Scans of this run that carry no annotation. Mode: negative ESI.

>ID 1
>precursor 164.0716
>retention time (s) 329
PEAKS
121.053[999]
164.074[669]
164.069[632]

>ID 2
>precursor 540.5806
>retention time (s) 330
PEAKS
220.149[999]

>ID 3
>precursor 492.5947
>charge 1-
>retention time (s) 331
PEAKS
334.755[999]
332.742[768]

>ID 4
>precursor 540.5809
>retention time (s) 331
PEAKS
126.904[999]
520.807[779]

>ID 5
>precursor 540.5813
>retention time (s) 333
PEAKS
126.904[999]
218.995[616]

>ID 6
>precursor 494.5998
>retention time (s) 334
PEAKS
221.110[999]
126.906[938]

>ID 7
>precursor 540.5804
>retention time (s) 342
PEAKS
126.905[999]

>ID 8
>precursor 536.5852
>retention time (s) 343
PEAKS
292.907[999]

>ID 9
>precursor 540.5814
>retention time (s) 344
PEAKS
126.906[999]

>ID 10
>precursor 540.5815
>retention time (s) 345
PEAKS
126.906[999]
540.574[250]

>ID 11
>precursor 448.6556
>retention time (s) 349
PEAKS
126.905[999]
435.339[35]

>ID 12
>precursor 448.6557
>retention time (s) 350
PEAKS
126.905[999]
124.926[21]

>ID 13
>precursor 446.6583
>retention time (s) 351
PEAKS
126.905[999]

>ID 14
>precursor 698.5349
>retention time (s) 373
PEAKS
238.753[999]
240.751[707]
414.826[707]
176.901[512]

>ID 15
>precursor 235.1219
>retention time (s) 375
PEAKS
177.093[999]
235.124[354]
218.091[298]
161.051[276]

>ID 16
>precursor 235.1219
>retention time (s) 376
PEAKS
177.092[999]
235.123[895]
216.923[349]

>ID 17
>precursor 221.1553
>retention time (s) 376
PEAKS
221.155[999]
164.081[232]

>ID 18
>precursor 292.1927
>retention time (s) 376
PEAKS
235.123[999]
221.156[233]
236.122[222]
136.087[140]

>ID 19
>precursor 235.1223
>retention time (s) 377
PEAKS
177.093[999]
235.121[430]
218.097[301]
207.140[199]

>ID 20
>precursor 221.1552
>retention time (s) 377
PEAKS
221.156[999]

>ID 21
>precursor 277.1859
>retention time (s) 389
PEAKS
277.182[999]

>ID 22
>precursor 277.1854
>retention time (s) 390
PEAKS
277.185[999]
149.059[228]

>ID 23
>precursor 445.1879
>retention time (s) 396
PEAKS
366.165[999]
426.135[754]

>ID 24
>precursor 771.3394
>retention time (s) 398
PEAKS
265.108[999]
115.040[444]
145.052[323]
266.115[252]
385.172[120]

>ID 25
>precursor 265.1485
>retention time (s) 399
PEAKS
265.150[999]
204.915[244]

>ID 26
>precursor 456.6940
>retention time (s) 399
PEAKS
214.918[999]
350.871[797]

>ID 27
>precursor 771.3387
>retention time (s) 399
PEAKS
265.109[999]
145.050[337]
385.168[197]
115.041[183]
265.150[133]
266.115[133]
205.089[125]

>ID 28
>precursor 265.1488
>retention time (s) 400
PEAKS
265.147[999]

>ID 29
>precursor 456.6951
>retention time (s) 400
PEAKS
294.906[999]
310.889[999]
255.047[829]

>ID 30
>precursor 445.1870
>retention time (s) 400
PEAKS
126.906[999]

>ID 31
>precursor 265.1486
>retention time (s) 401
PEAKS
265.148[999]

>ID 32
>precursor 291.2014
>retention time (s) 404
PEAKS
291.200[999]
236.105[419]

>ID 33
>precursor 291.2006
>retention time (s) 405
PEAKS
291.201[999]
206.949[384]

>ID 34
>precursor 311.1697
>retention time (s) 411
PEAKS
311.170[999]
188.939[110]

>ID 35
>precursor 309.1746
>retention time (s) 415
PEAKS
309.176[999]
188.937[315]

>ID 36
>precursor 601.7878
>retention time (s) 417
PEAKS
126.904[999]

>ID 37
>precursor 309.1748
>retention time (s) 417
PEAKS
309.176[999]
188.942[435]
186.009[306]

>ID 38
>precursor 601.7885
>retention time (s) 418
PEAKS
311.169[999]

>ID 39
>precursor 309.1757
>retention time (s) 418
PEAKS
309.174[999]
188.938[129]

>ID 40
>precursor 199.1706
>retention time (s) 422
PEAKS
199.173[999]

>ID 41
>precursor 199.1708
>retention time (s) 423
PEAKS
199.173[999]
164.283[901]

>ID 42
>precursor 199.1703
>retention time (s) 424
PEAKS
199.170[999]
116.951[293]

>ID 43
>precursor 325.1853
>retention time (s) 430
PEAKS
325.186[999]
183.012[116]

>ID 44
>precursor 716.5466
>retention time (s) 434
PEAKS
126.905[999]
270.907[540]
324.838[411]
508.593[395]
298.752[346]

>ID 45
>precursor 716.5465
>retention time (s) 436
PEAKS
126.904[999]
216.833[679]
170.845[260]
522.666[234]
296.762[195]
420.772[173]
418.763[160]

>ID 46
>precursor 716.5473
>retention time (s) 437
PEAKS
126.906[999]
218.832[964]
214.836[710]
216.831[710]
170.844[482]
416.761[372]
268.909[344]
116.929[324]
172.846[296]
378.828[296]
542.679[289]
352.831[269]

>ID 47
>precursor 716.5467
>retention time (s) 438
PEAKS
216.834[999]
126.906[690]
378.827[256]
174.845[220]
218.832[199]
350.835[199]

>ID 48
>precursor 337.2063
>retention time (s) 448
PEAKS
337.206[999]

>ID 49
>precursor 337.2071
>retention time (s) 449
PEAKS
337.208[999]

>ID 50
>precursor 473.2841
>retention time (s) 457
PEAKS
473.280[999]
219.087[178]

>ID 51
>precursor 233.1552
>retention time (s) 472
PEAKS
233.154[999]

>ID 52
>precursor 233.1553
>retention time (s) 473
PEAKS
233.156[999]
196.115[83]

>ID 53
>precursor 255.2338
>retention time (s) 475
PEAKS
255.233[999]

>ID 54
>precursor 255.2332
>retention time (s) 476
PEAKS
255.234[999]
137.798[75]

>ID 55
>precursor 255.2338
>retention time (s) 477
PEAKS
255.234[999]
143.549[82]

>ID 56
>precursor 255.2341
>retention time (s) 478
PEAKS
255.235[999]

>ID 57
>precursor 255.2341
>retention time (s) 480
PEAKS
255.233[999]

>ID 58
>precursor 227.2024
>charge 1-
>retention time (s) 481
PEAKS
227.203[999]
188.941[109]
122.968[103]
217.034[71]
206.944[63]

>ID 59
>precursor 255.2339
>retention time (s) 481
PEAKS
255.233[999]

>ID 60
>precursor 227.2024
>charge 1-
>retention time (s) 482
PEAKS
227.203[999]
188.941[354]

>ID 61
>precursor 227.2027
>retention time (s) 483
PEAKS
227.202[999]

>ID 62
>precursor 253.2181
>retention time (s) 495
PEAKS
253.216[999]

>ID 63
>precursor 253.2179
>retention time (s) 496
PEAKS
253.219[999]

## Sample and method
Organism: Asparagopsis taxiformis
Acquired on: Bruker timsTOF
Material: gametophyte thalli
Sampling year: 2023
Time: Spring
Sample: sample source: sample; fractiontype: D'
Project: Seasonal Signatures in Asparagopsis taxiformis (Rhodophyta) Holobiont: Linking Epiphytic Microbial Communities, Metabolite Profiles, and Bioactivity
